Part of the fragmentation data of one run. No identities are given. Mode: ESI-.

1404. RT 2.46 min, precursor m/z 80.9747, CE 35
(58.1957 1000); (62.6837 963); (50.9324 930); (67.5525 925); (79.2570 887); (58.2129 815); (70.6683 813)

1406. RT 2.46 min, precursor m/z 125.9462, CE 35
(89.0239 1000); (68.9953 873); (102.1100 800); (58.9420 748); (71.0431 729)

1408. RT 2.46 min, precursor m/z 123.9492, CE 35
(88.0035 1000); (113.7860 511); (53.2841 506); (52.1242 493); (65.3694 466)

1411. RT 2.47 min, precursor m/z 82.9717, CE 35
(59.2933 1000); (66.9588 913); (69.1992 863); (66.1079 804); (69.8307 796); (60.4613 767)

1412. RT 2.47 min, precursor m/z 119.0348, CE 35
(59.0135 1000)

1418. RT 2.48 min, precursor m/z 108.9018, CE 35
(108.9016 1000); (52.8993 190); (64.0745 176); (77.9816 173)

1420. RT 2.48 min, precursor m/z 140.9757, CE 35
(59.0135 1000); (70.9458 604); (82.8758 145); (59.9565 138); (55.0580 124)

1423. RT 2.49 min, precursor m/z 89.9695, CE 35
(64.8406 1000); (76.6756 928); (59.2373 900); (55.1402 895); (76.6625 894); (52.0272 872); (62.3915 810)

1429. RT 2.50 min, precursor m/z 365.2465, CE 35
(350.9481 1000); (57.9483 981); (197.1444 911); (228.2500 901); (269.8363 880)

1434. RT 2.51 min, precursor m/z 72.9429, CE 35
(68.5145 1000); (55.9218 983); (59.9136 951); (54.9460 940); (57.3539 932)

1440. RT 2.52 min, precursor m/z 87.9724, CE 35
(65.9697 1000); (53.7098 914)

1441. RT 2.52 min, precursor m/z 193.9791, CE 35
(70.9457 1000); (87.9721 223); (158.0818 161); (84.0996 84); (130.9032 80); (137.1626 79); (86.0852 76); (72.9388 73)

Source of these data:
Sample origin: Vibrio cholerae
Instrument: Thermo Fusion Orbitrap
Run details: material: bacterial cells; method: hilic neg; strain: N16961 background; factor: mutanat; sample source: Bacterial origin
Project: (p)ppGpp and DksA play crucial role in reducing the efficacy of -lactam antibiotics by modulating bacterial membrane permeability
